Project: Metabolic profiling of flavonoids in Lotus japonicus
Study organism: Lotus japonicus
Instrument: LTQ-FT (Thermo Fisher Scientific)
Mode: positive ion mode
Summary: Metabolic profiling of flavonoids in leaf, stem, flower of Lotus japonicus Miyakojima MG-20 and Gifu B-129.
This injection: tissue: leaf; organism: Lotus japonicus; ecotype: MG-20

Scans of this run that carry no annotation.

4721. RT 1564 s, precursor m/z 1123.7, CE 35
mz = np.array([863.5, 898.5, 994.7, 995.7, 1037.6, 1038.6, 1065.7, 1066.7, 1067.7, 1095.6, 1096.7, 1105.7, 1106.7, 1107.7])
y = np.array([23, 25, 74, 46, 32, 27, 999, 732, 172, 39, 27, 240, 166, 59])

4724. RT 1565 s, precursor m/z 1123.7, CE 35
mz = np.array([863.4, 864.5, 994.6, 995.5, 1037.6, 1038.6, 1065.6, 1066.6, 1067.7, 1095.6, 1105.6, 1106.7, 1107.8])
y = np.array([23, 23, 72, 38, 32, 22, 999, 648, 201, 25, 302, 163, 41])

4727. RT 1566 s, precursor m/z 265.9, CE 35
mz = np.array([249.1])
y = np.array([999])

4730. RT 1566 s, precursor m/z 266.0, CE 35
mz = np.array([249.1])
y = np.array([999])

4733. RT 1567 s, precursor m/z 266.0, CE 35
mz = np.array([249.0])
y = np.array([999])

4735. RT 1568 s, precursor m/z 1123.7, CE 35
mz = np.array([863.6, 994.6, 995.6, 1037.8, 1038.6, 1065.6, 1066.6, 1067.6, 1095.6, 1096.7, 1105.7, 1106.7, 1107.7])
y = np.array([22, 66, 42, 33, 21, 999, 661, 190, 34, 24, 210, 165, 47])

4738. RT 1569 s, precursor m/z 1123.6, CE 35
mz = np.array([863.5, 994.6, 995.6, 1037.6, 1065.6, 1066.6, 1067.7, 1095.6, 1105.6, 1106.7, 1107.7])
y = np.array([31, 68, 54, 35, 999, 631, 209, 45, 234, 138, 66])

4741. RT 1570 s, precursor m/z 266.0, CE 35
mz = np.array([249.0])
y = np.array([999])

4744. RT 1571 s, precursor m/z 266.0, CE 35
mz = np.array([249.0])
y = np.array([999])

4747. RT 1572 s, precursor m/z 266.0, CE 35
mz = np.array([249.0])
y = np.array([999])

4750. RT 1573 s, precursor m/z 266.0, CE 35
mz = np.array([249.0])
y = np.array([999])

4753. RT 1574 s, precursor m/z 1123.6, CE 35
mz = np.array([863.4, 994.6, 995.5, 1037.5, 1038.6, 1065.6, 1066.6, 1067.7, 1095.6, 1105.7, 1106.6, 1107.6])
y = np.array([27, 70, 36, 37, 25, 999, 556, 156, 28, 214, 143, 50])

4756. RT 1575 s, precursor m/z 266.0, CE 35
mz = np.array([249.0])
y = np.array([999])

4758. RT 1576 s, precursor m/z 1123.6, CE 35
mz = np.array([863.6, 994.6, 995.6, 1037.6, 1065.6, 1066.6, 1067.7, 1095.8, 1105.6, 1106.6, 1107.7])
y = np.array([30, 67, 49, 51, 999, 635, 186, 25, 246, 148, 49])

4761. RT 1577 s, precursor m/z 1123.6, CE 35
mz = np.array([863.5, 994.6, 995.6, 1037.6, 1038.6, 1065.6, 1066.6, 1067.6, 1095.5, 1105.7, 1106.7, 1107.8])
y = np.array([30, 68, 48, 35, 25, 999, 611, 182, 39, 221, 162, 51])

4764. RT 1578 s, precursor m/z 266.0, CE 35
mz = np.array([249.1])
y = np.array([999])

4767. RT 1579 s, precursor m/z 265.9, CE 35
mz = np.array([249.1])
y = np.array([999])

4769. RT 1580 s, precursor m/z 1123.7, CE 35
mz = np.array([863.5, 994.6, 995.6, 1037.6, 1038.8, 1065.6, 1066.7, 1067.7, 1095.6, 1105.7, 1106.7, 1107.7])
y = np.array([21, 69, 46, 26, 36, 999, 622, 168, 29, 208, 146, 40])

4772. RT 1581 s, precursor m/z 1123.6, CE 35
mz = np.array([863.5, 898.5, 994.6, 995.6, 1037.7, 1038.6, 1065.6, 1066.7, 1067.7, 1095.6, 1096.6, 1105.6, 1106.6, 1107.7])
y = np.array([28, 22, 82, 49, 40, 32, 999, 591, 185, 29, 22, 249, 145, 56])

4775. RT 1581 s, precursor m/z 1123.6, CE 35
mz = np.array([994.6, 995.6, 1037.7, 1038.7, 1065.6, 1066.6, 1067.7, 1095.6, 1096.7, 1105.7, 1106.7, 1107.8])
y = np.array([62, 40, 40, 26, 999, 556, 193, 36, 26, 224, 120, 35])

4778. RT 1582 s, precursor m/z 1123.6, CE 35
mz = np.array([863.4, 994.6, 995.7, 1037.6, 1038.5, 1065.7, 1066.6, 1067.6, 1095.7, 1096.6, 1105.7, 1106.7, 1107.6])
y = np.array([21, 69, 36, 30, 23, 999, 629, 191, 36, 24, 217, 151, 41])

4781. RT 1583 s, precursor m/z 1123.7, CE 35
mz = np.array([863.5, 898.7, 994.5, 995.6, 1037.7, 1065.6, 1066.6, 1067.8, 1095.7, 1096.6, 1105.6, 1106.7, 1107.7])
y = np.array([25, 20, 79, 48, 30, 999, 620, 207, 33, 24, 185, 157, 56])

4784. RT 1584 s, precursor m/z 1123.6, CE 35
mz = np.array([863.5, 994.5, 995.6, 1037.6, 1038.5, 1061.6, 1065.6, 1066.7, 1067.7, 1095.6, 1105.6, 1106.7, 1107.7])
y = np.array([33, 61, 44, 39, 25, 22, 999, 617, 170, 25, 258, 133, 41])

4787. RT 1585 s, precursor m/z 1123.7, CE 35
mz = np.array([994.6, 995.6, 1037.6, 1038.6, 1065.6, 1066.6, 1067.7, 1095.7, 1096.7, 1105.7, 1106.7, 1107.7])
y = np.array([91, 44, 41, 24, 999, 586, 200, 48, 21, 240, 162, 43])

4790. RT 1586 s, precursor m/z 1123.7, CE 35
mz = np.array([863.4, 994.6, 995.6, 1037.7, 1038.7, 1065.6, 1066.6, 1067.7, 1095.5, 1096.7, 1105.6, 1106.6, 1107.7])
y = np.array([23, 68, 35, 25, 24, 999, 537, 182, 30, 20, 231, 156, 57])

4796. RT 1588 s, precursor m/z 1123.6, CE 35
mz = np.array([863.6, 994.6, 995.6, 1037.8, 1038.8, 1065.7, 1066.6, 1067.7, 1095.7, 1105.7, 1106.7, 1107.7])
y = np.array([23, 70, 37, 49, 30, 999, 609, 172, 38, 238, 154, 43])

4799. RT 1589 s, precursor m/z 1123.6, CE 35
mz = np.array([863.5, 994.6, 995.7, 1037.7, 1065.6, 1066.6, 1067.7, 1095.6, 1096.6, 1105.6, 1106.7, 1107.7])
y = np.array([23, 68, 40, 41, 999, 651, 219, 33, 21, 252, 165, 60])

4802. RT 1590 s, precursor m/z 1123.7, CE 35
mz = np.array([994.6, 995.6, 1037.7, 1065.6, 1066.6, 1067.7, 1095.6, 1096.8, 1105.7, 1106.7, 1107.7])
y = np.array([69, 48, 33, 999, 615, 175, 37, 21, 237, 136, 58])

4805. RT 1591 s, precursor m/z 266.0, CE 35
mz = np.array([249.1])
y = np.array([999])

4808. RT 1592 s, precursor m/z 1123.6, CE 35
mz = np.array([863.5, 898.6, 994.6, 995.7, 1037.8, 1038.7, 1065.7, 1066.7, 1067.7, 1095.7, 1105.7, 1106.7, 1107.8])
y = np.array([20, 21, 87, 49, 35, 26, 999, 613, 209, 38, 229, 164, 48])

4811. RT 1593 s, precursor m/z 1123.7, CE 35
mz = np.array([863.5, 994.6, 995.5, 1037.6, 1038.6, 1065.6, 1066.6, 1067.6, 1095.6, 1096.6, 1105.6, 1106.7, 1107.7])
y = np.array([31, 79, 41, 29, 25, 999, 608, 194, 31, 25, 234, 160, 43])

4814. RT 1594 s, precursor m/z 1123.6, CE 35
mz = np.array([863.5, 994.6, 995.6, 1037.7, 1038.7, 1065.6, 1066.6, 1067.7, 1095.6, 1096.6, 1105.6, 1106.7, 1107.7])
y = np.array([39, 60, 33, 31, 26, 999, 645, 189, 31, 28, 222, 177, 37])

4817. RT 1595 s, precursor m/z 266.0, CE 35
mz = np.array([249.1])
y = np.array([999])

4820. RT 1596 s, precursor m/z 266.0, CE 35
mz = np.array([249.1])
y = np.array([999])

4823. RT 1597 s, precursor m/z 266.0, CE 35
mz = np.array([249.0])
y = np.array([999])

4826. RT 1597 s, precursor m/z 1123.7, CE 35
mz = np.array([863.4, 994.6, 995.7, 1037.7, 1038.7, 1065.6, 1066.6, 1067.6, 1095.7, 1096.6, 1105.6, 1106.6, 1107.7])
y = np.array([28, 62, 44, 34, 22, 999, 602, 174, 28, 20, 205, 143, 48])

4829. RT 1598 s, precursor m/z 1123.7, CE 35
mz = np.array([863.5, 994.6, 995.5, 1037.6, 1038.5, 1065.6, 1066.6, 1067.6, 1095.5, 1096.7, 1105.6, 1106.6, 1107.7])
y = np.array([25, 68, 41, 26, 24, 999, 650, 204, 37, 24, 228, 148, 65])

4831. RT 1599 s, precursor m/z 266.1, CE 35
mz = np.array([249.0])
y = np.array([999])

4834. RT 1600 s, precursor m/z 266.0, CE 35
mz = np.array([249.1])
y = np.array([999])

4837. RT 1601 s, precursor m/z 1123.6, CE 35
mz = np.array([863.6, 994.6, 995.6, 1037.6, 1038.6, 1065.6, 1066.6, 1067.6, 1095.5, 1096.6, 1105.6, 1106.7, 1107.7])
y = np.array([23, 71, 44, 32, 24, 999, 536, 173, 38, 22, 220, 148, 50])

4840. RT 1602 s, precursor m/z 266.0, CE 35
mz = np.array([249.1])
y = np.array([999])

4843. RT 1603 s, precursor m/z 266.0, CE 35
mz = np.array([249.0])
y = np.array([999])

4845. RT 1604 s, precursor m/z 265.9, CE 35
mz = np.array([249.0])
y = np.array([999])

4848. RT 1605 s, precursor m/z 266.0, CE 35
mz = np.array([249.1])
y = np.array([999])

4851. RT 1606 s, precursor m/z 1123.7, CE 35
mz = np.array([863.5, 994.6, 995.6, 1037.6, 1038.7, 1065.6, 1066.7, 1067.7, 1095.6, 1105.6, 1106.7, 1107.7])
y = np.array([20, 66, 38, 39, 22, 999, 631, 206, 39, 250, 157, 63])

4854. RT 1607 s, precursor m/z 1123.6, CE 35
mz = np.array([864.7, 994.6, 995.6, 1037.6, 1038.6, 1065.6, 1066.6, 1067.7, 1095.7, 1105.6, 1106.6, 1107.7])
y = np.array([20, 68, 41, 29, 23, 999, 607, 168, 26, 263, 164, 59])

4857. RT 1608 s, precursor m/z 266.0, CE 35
mz = np.array([249.1])
y = np.array([999])

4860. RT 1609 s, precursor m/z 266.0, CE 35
mz = np.array([249.1])
y = np.array([999])

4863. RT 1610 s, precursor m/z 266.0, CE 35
mz = np.array([249.1])
y = np.array([999])

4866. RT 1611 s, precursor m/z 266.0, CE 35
mz = np.array([249.1])
y = np.array([999])

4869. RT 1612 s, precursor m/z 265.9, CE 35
mz = np.array([249.0])
y = np.array([999])

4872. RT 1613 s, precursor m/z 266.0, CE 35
mz = np.array([249.1])
y = np.array([999])

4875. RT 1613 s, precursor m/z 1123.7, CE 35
mz = np.array([994.5, 995.5, 996.7, 1037.5, 1065.6, 1066.6, 1067.6, 1095.7, 1105.7, 1106.7, 1107.8])
y = np.array([89, 60, 20, 33, 999, 650, 199, 49, 263, 150, 50])

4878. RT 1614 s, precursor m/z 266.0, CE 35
mz = np.array([249.1])
y = np.array([999])

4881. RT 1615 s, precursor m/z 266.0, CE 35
mz = np.array([249.0])
y = np.array([999])

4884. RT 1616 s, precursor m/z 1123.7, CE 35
mz = np.array([863.6, 898.6, 994.6, 995.6, 1037.7, 1038.6, 1065.6, 1066.7, 1067.6, 1095.6, 1105.6, 1106.6, 1107.8])
y = np.array([24, 23, 79, 42, 26, 33, 999, 587, 208, 30, 218, 180, 58])

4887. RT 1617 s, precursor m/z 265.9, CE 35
mz = np.array([249.1])
y = np.array([999])

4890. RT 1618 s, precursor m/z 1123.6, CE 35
mz = np.array([863.5, 994.6, 995.6, 1037.5, 1038.6, 1065.6, 1066.6, 1067.7, 1095.6, 1105.6, 1106.7, 1107.7])
y = np.array([29, 77, 52, 27, 28, 999, 661, 213, 31, 254, 157, 52])

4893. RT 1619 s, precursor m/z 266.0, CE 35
mz = np.array([249.1])
y = np.array([999])

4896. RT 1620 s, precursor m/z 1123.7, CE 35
mz = np.array([994.6, 995.6, 996.6, 1037.7, 1065.6, 1066.7, 1067.6, 1095.7, 1105.7, 1106.7, 1107.7])
y = np.array([68, 65, 22, 31, 999, 616, 238, 30, 268, 151, 57])
